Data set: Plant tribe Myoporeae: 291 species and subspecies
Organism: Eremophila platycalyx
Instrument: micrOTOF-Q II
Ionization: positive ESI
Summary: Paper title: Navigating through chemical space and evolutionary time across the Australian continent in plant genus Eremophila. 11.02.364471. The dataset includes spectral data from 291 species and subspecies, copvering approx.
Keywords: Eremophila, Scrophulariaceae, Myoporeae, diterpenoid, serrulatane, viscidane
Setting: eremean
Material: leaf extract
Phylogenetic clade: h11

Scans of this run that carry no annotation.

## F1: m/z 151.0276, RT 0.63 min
productMz <- c(66.0192, 67.0192, 68.0172, 68.9814, 69.9833, 70.9810, 82.0139, 84.0113, 86.9948, 88.9937, 96.9876, 100.0251, 110.0108, 111.0086, 128.0170, 130.0150, 146.0316)
int <- c(17, 7, 8, 100, 9, 10, 20, 8, 33, 7, 12, 5, 45, 14, 31, 9, 7)

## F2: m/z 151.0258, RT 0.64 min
productMz <- c(66.0181, 67.0212, 68.0157, 68.9819, 69.9826, 70.9789, 82.0138, 84.0134, 86.9924, 88.9903, 96.9881, 100.0241, 102.0289, 105.0036, 110.0095, 111.0101, 112.0056, 116.0733, 128.0169)
int <- c(37, 7, 3, 100, 12, 18, 18, 3, 31, 6, 14, 4, 3, 5, 48, 6, 10, 3, 28)

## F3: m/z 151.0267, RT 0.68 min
productMz <- c(66.0191, 67.0206, 68.0164, 68.9817, 69.9825, 70.9803, 82.0143, 83.0144, 84.0122, 86.9936, 87.9935, 88.9879, 96.9878, 97.9879, 98.9861, 100.0248, 105.0028, 107.0019, 110.0086, 111.0102, 112.0079, 128.0192, 129.0216, 130.0144, 146.0287)
int <- c(30, 4, 5, 100, 12, 11, 16, 2, 2, 21, 4, 4, 14, 1, 2, 4, 4, 1, 49, 6, 6, 27, 4, 4, 2)

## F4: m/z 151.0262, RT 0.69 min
productMz <- c(66.0183, 67.0207, 68.0171, 68.9815, 69.9814, 70.9794, 82.0140, 83.0142, 84.0092, 86.9926, 87.9942, 88.9930, 96.9885, 97.9868, 100.0260, 105.0039, 110.0085, 111.0102, 112.0045, 128.0195, 129.0230, 146.0294)
int <- c(28, 3, 2, 100, 11, 15, 17, 5, 2, 24, 3, 2, 14, 2, 2, 4, 43, 9, 4, 22, 2, 3)

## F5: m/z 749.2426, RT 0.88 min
productMz <- c(121.0611, 149.0604, 163.0577, 167.0701, 168.0724, 177.0562, 178.0572, 179.0678, 195.0657, 196.0686, 197.0818, 213.0764, 214.0802, 215.0899, 325.1129, 339.1112, 357.1160, 375.1318, 376.1247, 389.1109)
int <- c(1, 8, 3, 7, 1, 10, 1, 2, 100, 10, 2, 85, 8, 2, 2, 3, 4, 4, 1, 1)

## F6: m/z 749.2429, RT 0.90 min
productMz <- c(121.0652, 149.0588, 163.0612, 167.0706, 177.0544, 178.0574, 179.0678, 195.0655, 196.0689, 197.0752, 213.0757, 214.0777, 215.0900, 325.1115, 339.1024, 357.1201, 358.1204, 375.1303)
int <- c(1, 8, 2, 7, 11, 1, 1, 100, 10, 2, 84, 8, 2, 3, 3, 4, 1, 4)

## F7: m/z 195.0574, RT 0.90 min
productMz <- c(71.0101, 77.0390, 78.0443, 79.0531, 79.0753, 81.0324, 81.0691, 83.0094, 91.0544, 92.0380, 92.0566, 93.0702, 94.0735, 95.0475, 103.0530, 104.0599, 105.0442, 105.0689, 107.0498, 109.0657, 118.0406, 119.0495, 121.0653, 122.0671, 131.0519, 133.0693, 135.0809, 149.0587, 150.0615, 159.0424)
int <- c(2, 41, 3, 11, 3, 9, 11, 2, 52, 2, 3, 39, 2, 6, 25, 2, 8, 6, 2, 3, 3, 3, 100, 10, 9, 2, 3, 16, 4, 3)

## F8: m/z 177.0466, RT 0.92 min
productMz <- c(65.0360, 67.0527, 77.0398, 78.0450, 79.0536, 81.0335, 81.0696, 86.0526, 89.0344, 91.0551, 91.0903, 93.0698, 95.0521, 103.0527, 105.0443, 105.0699, 106.0696, 107.0469, 115.0570, 119.0539, 120.0575, 121.0645, 131.0512, 133.0652, 134.0369, 134.1077, 144.0619, 149.0598, 159.0431, 160.0742, 161.0667, 162.0389)
int <- c(10, 6, 99, 13, 47, 7, 6, 6, 9, 100, 8, 68, 8, 46, 16, 52, 7, 13, 7, 9, 7, 41, 46, 8, 8, 6, 6, 29, 7, 6, 7, 10)

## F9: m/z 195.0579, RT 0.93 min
productMz <- c(65.0371, 69.0786, 77.0385, 78.0413, 79.0532, 81.0343, 81.0691, 82.0709, 89.0569, 91.0546, 92.0584, 93.0705, 94.0718, 95.0508, 103.0543, 104.0617, 105.0452, 105.0720, 106.0800, 107.0511, 119.0467, 121.0647, 122.0691, 123.0679, 131.0484, 134.0505, 135.0764, 149.0604, 159.0367, 180.0266)
int <- c(3, 2, 42, 5, 6, 6, 12, 2, 2, 56, 6, 41, 5, 5, 22, 4, 8, 7, 2, 2, 3, 100, 7, 2, 9, 3, 3, 16, 2, 2)

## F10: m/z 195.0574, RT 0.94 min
productMz <- c(65.0349, 67.0526, 69.0671, 71.0143, 77.0382, 78.0407, 79.0537, 81.0320, 81.0692, 91.0548, 92.0592, 93.0697, 94.0735, 95.0527, 103.0558, 105.0448, 105.0700, 107.0494, 111.0359, 120.0591, 121.0644, 122.0674, 131.0479, 136.0346, 149.0603, 158.0829, 162.0666, 175.0527, 177.0515, 179.1044)
int <- c(2, 2, 2, 2, 48, 4, 11, 9, 12, 45, 1, 42, 3, 3, 26, 6, 6, 4, 2, 3, 100, 8, 7, 1, 23, 2, 1, 2, 2, 2)

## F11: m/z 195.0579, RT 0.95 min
productMz <- c(71.0118, 77.0390, 78.0419, 79.0530, 81.0342, 81.0679, 91.0539, 92.0582, 93.0707, 94.0701, 95.0492, 99.0214, 102.0447, 103.0540, 104.0564, 105.0439, 105.0709, 107.0496, 109.0678, 119.0473, 121.0650, 122.0683, 131.0495, 133.0649, 134.0358, 135.0802, 149.0591, 150.0599, 180.0261)
int <- c(2, 36, 2, 6, 8, 13, 45, 2, 33, 3, 3, 1, 2, 28, 2, 5, 10, 3, 2, 5, 100, 9, 6, 3, 2, 2, 18, 1, 1)

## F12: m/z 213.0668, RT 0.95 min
productMz <- c(77.0371, 78.0407, 79.0552, 81.0307, 81.0686, 91.0549, 93.0712, 103.0538, 105.0453, 105.0714, 109.0693, 111.0470, 115.0528, 121.0647, 122.0704, 131.0894, 149.0576, 150.0624, 151.0616)
int <- c(23, 4, 12, 6, 29, 22, 38, 19, 6, 8, 4, 8, 6, 100, 11, 4, 37, 5, 6)

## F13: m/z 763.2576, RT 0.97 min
productMz <- c(149.0546, 177.0580, 181.0819, 191.0679, 195.0639, 196.0685, 207.1304, 209.0807, 210.0851, 211.0594, 211.0916, 213.0812, 214.0776, 227.0937, 228.0908, 325.1205, 357.1165, 385.2577, 455.2201)
int <- c(6, 12, 6, 6, 57, 4, 6, 66, 11, 4, 5, 42, 7, 100, 8, 9, 5, 5, 5)

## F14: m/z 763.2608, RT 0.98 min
productMz <- c(124.9313, 149.0571, 167.0651, 177.0525, 181.0947, 195.0654, 196.0674, 209.0817, 210.0905, 213.0756, 227.0912, 227.1367, 228.0910, 229.0961, 229.1650, 325.1227, 357.1199, 386.1209, 475.1464)
int <- c(4, 7, 4, 12, 4, 50, 9, 71, 14, 42, 100, 13, 10, 4, 3, 6, 4, 4, 4)

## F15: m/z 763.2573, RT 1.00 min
productMz <- c(121.0944, 149.0604, 177.0571, 181.0893, 195.0644, 196.0718, 209.0841, 210.0826, 210.1236, 211.0929, 213.0785, 214.0845, 227.0916, 228.0992, 357.1198, 375.1506)
int <- c(6, 7, 11, 7, 46, 9, 50, 11, 6, 5, 34, 5, 100, 17, 10, 5)

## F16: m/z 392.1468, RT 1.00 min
productMz <- c(81.0704, 85.0317, 95.0488, 121.0664, 127.0376, 133.0563, 135.0759, 135.1046, 149.0587, 150.0641, 151.0588, 159.0370, 162.0139, 167.0729, 168.0766, 177.0546, 178.0576, 179.0696, 195.0662, 196.0671, 196.9848, 197.0839, 213.0719, 215.0917, 246.2334, 302.9976)
int <- c(3, 4, 3, 12, 4, 3, 3, 3, 100, 5, 3, 4, 4, 16, 8, 55, 7, 18, 70, 10, 3, 6, 4, 5, 3, 4)

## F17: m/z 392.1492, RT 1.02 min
productMz <- c(85.0299, 105.0740, 121.0678, 122.0877, 127.0416, 127.0923, 133.0629, 137.0638, 145.0464, 149.0602, 150.0676, 151.0703, 159.0511, 167.0721, 168.0723, 177.0551, 178.0581, 179.0713, 195.0651, 196.0669, 197.0747, 213.0755, 215.0851)
int <- c(6, 4, 23, 3, 3, 3, 4, 3, 5, 100, 15, 5, 6, 20, 8, 56, 10, 12, 72, 18, 5, 6, 3)

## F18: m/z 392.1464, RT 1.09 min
productMz <- c(69.0376, 79.0539, 81.0743, 85.0285, 91.0463, 97.0289, 107.0479, 121.0644, 133.0596, 145.0532, 149.0601, 150.0705, 167.0676, 177.0556, 178.0578, 179.0699, 180.0824, 191.0462, 195.0654, 196.0697, 197.0865, 213.0780, 215.0856, 340.0591)
int <- c(3, 4, 3, 4, 3, 3, 3, 17, 3, 4, 100, 14, 15, 55, 10, 14, 3, 3, 70, 6, 3, 9, 4, 3)

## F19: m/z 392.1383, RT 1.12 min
productMz <- c(81.0322, 81.0747, 85.0288, 121.0648, 128.0445, 133.0681, 147.0511, 149.0595, 150.0659, 151.0699, 159.0702, 167.0717, 168.0659, 177.0547, 178.0583, 179.0682, 194.9142, 195.0645, 196.0644, 197.0744, 213.0724, 215.0897)
int <- c(3, 2, 4, 24, 2, 2, 4, 100, 9, 4, 3, 15, 3, 64, 11, 10, 2, 66, 5, 2, 7, 5)

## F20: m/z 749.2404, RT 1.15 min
productMz <- c(121.0614, 149.0623, 159.0417, 163.0585, 167.0690, 177.0526, 195.0639, 196.0674, 213.0765, 213.1661, 214.0814, 215.0775, 325.1048, 339.1133, 357.1183, 375.1330, 460.3264)
int <- c(1, 6, 2, 5, 5, 12, 100, 10, 71, 1, 7, 2, 1, 3, 7, 3, 1)

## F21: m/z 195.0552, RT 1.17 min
productMz <- c(65.0393, 71.0113, 77.0387, 79.0530, 81.0363, 81.0696, 91.0544, 93.0694, 94.0807, 95.0500, 103.0529, 105.0450, 105.0725, 107.0495, 119.0454, 121.0643, 122.0709, 131.0486, 135.0853, 149.0597, 159.0383)
int <- c(3, 3, 37, 11, 11, 13, 47, 33, 3, 6, 28, 6, 4, 7, 6, 100, 6, 8, 4, 28, 4)

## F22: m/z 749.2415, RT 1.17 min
productMz <- c(121.0645, 149.0597, 150.0622, 163.0603, 167.0703, 177.0545, 178.0597, 195.0647, 196.0685, 197.0593, 213.0759, 214.0802, 215.0841, 325.1164, 339.1029, 343.1577, 357.1150, 357.1692, 375.1320)
int <- c(1, 10, 1, 4, 5, 11, 1, 100, 6, 2, 83, 10, 2, 1, 3, 1, 4, 2, 2)

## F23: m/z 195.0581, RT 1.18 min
productMz <- c(77.0380, 78.0410, 79.0537, 81.0336, 81.0695, 91.0555, 92.0548, 93.0693, 95.0500, 103.0545, 104.0532, 105.0674, 107.0461, 121.0649, 122.0662, 131.0518, 135.0369, 149.0601, 150.0628, 177.0575)
int <- c(46, 3, 14, 6, 12, 53, 3, 51, 6, 25, 4, 7, 4, 100, 5, 4, 3, 17, 4, 5)

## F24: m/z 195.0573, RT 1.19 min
productMz <- c(77.0391, 78.0421, 79.0539, 81.0313, 81.0722, 91.0540, 93.0694, 94.0805, 95.0495, 102.0768, 103.0547, 105.0496, 105.0767, 107.0515, 109.0628, 121.0643, 122.0701, 131.0461, 149.0597, 150.0777)
int <- c(55, 8, 14, 8, 9, 54, 42, 4, 8, 3, 22, 6, 6, 3, 5, 100, 18, 7, 28, 4)

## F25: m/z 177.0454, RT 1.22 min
productMz <- c(65.0388, 77.0380, 79.0541, 81.0328, 81.0684, 89.0424, 91.0543, 93.0694, 94.0951, 95.0529, 103.0537, 105.0445, 105.0678, 119.0451, 120.0566, 121.0641, 131.0472, 131.0711, 149.0572, 150.0572, 159.0439)
int <- c(6, 100, 12, 6, 11, 6, 62, 51, 6, 8, 48, 18, 18, 5, 6, 52, 13, 8, 19, 5, 15)

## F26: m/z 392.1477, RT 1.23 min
productMz <- c(81.0686, 85.0294, 93.0743, 93.1152, 97.0300, 103.0543, 105.0700, 121.0654, 122.0678, 127.0419, 133.0732, 145.0485, 147.0478, 149.0599, 150.0618, 159.0435, 167.0714, 168.0708, 177.0544, 178.0563, 179.0730, 193.0416, 195.0659, 196.0693, 197.0668, 198.0927, 213.0464, 213.0762, 259.1013, 339.1446)
int <- c(3, 5, 2, 1, 3, 2, 4, 20, 2, 2, 2, 5, 1, 100, 10, 6, 17, 4, 66, 8, 2, 1, 74, 9, 2, 1, 1, 7, 2, 2)

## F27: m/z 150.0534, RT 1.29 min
productMz <- c(65.0401, 67.0553, 68.9984, 77.0391, 78.0445, 81.0358, 81.0667, 91.0554, 93.0698, 94.0510, 95.0490, 96.0553, 103.0525, 105.0440, 121.0705)
int <- c(6, 4, 4, 100, 12, 8, 6, 66, 11, 6, 9, 4, 22, 11, 16)

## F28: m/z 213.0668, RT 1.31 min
productMz <- c(77.0373, 79.0508, 81.0383, 81.0717, 91.0547, 93.0717, 103.0577, 107.0477, 121.0644, 122.0683, 131.0495, 149.0663, 159.0622)
int <- c(13, 10, 7, 9, 15, 26, 11, 10, 100, 7, 5, 13, 9)

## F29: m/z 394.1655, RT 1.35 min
productMz <- c(79.0554, 85.0259, 121.0642, 122.0696, 135.0842, 149.0602, 150.0617, 159.0407, 161.0661, 167.0667, 177.0541, 178.0571, 179.0692, 180.0721, 195.0640, 196.0655, 197.0791, 198.1364, 213.0806, 215.0958)
int <- c(5, 7, 11, 9, 5, 100, 14, 6, 6, 28, 61, 13, 49, 6, 67, 17, 15, 4, 6, 14)

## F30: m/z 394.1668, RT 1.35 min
productMz <- c(81.0697, 85.0313, 105.0707, 109.0663, 121.0631, 122.1103, 127.0329, 133.0653, 134.0622, 135.0842, 145.0505, 149.0617, 150.0673, 151.0698, 159.0401, 167.0700, 168.0702, 177.0524, 178.0569, 178.0968, 179.0711, 195.0659, 196.0695, 197.0827, 213.0790, 214.0597, 215.0910, 217.0978)
int <- c(9, 9, 5, 5, 12, 5, 6, 9, 8, 15, 11, 100, 20, 8, 8, 27, 10, 86, 13, 12, 82, 89, 20, 12, 7, 5, 23, 6)

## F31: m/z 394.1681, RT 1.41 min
productMz <- c(69.0314, 81.0689, 85.0284, 93.0695, 109.0664, 121.0669, 122.0655, 133.0632, 135.0810, 136.0824, 137.0631, 145.0482, 149.0586, 150.0640, 151.0752, 155.1071, 159.0407, 161.0586, 161.0961, 167.0668, 169.1182, 177.0522, 178.0570, 179.0697, 180.0746, 195.0661, 196.0715, 197.0792, 215.0921, 216.0942)
int <- c(3, 7, 8, 4, 5, 5, 4, 3, 15, 3, 11, 5, 22, 9, 12, 3, 3, 13, 4, 8, 3, 17, 3, 100, 15, 16, 5, 14, 30, 6)

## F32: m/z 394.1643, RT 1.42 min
productMz <- c(73.0586, 81.0738, 82.1023, 85.0312, 97.0289, 119.0481, 127.0380, 133.0607, 135.0822, 136.0892, 137.0672, 145.0475, 149.0605, 150.0662, 151.0726, 153.0569, 161.0603, 161.1490, 167.0705, 177.0545, 178.0607, 179.0695, 180.0727, 195.0619, 196.0654, 197.0806, 198.0814, 213.0989, 215.0955, 216.0892, 216.1477, 313.1366)
int <- c(3, 4, 5, 4, 3, 5, 4, 6, 14, 6, 4, 6, 14, 6, 9, 3, 9, 4, 4, 16, 5, 100, 11, 17, 6, 17, 3, 3, 15, 5, 3, 3)

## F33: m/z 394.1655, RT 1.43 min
productMz <- c(81.0392, 81.0684, 85.0259, 91.0370, 105.0655, 111.0428, 127.0422, 133.0678, 135.0800, 145.0502, 149.0565, 150.0618, 151.0744, 153.0521, 161.0629, 161.0814, 162.0614, 167.0671, 177.0559, 178.0651, 179.0727, 180.0741, 181.0789, 195.0650, 197.0813, 198.0854, 215.0902, 216.1010)
int <- c(2, 6, 7, 3, 3, 6, 3, 6, 19, 5, 17, 5, 11, 3, 7, 8, 3, 6, 11, 3, 100, 11, 2, 19, 20, 5, 20, 4)

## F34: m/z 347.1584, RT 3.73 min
productMz <- c(81.0698, 93.0601, 121.1018, 123.1154, 139.1122, 145.0543, 167.1078, 185.1184, 186.1252)
int <- c(14, 6, 17, 9, 8, 4, 5, 100, 13)

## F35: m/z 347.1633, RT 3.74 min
productMz <- c(81.0695, 85.0158, 85.0602, 93.0722, 99.0372, 119.0939, 121.0992, 122.1054, 139.1153, 145.0641, 167.1078, 185.1177, 186.1227)
int <- c(25, 6, 7, 9, 5, 5, 18, 5, 16, 7, 8, 100, 16)

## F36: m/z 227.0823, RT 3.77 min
productMz <- c(77.0388, 79.0533, 80.0576, 81.0652, 91.0544, 93.0711, 103.0548, 107.0512, 108.0527, 110.0336, 119.0475, 121.0651, 122.0667, 128.9504, 131.0513, 149.0594, 159.0432, 163.9579, 177.0525)
int <- c(8, 7, 5, 9, 8, 18, 16, 5, 5, 7, 5, 100, 8, 5, 12, 42, 5, 6, 5)

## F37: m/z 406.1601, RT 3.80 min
productMz <- c(81.0689, 93.0697, 105.0690, 121.0669, 127.0396, 128.8832, 131.0502, 131.0819, 145.0538, 145.0853, 149.0599, 150.0606, 150.1492, 159.0434, 167.0733, 177.0556, 178.0591, 181.0855, 191.0684, 191.1057, 192.0695, 209.0809, 210.0834, 214.0879, 227.0948, 228.0894, 354.1256)
int <- c(8, 5, 5, 7, 4, 4, 4, 5, 5, 4, 76, 13, 4, 11, 9, 69, 6, 15, 30, 6, 6, 100, 11, 5, 17, 5, 4)

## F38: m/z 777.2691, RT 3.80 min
productMz <- c(149.0582, 177.0533, 181.0884, 191.0858, 209.0799, 227.0897, 228.0963)
int <- c(8, 5, 8, 4, 77, 100, 10)

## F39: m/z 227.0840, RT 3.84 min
productMz <- c(77.0379, 81.0334, 81.0691, 82.0352, 91.0526, 93.0685, 95.0491, 103.0547, 107.0857, 119.0475, 119.0691, 121.0649, 122.0642, 131.0548, 149.0622, 159.0445, 177.0543)
int <- c(12, 4, 9, 4, 24, 37, 3, 14, 3, 7, 5, 100, 10, 5, 40, 5, 5)

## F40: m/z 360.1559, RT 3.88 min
productMz <- c(69.0344, 85.0278, 97.0301, 122.8527, 123.0448, 124.0475, 163.0715, 177.0501, 183.0988, 185.1050)
int <- c(5, 12, 7, 6, 100, 24, 9, 7, 8, 6)
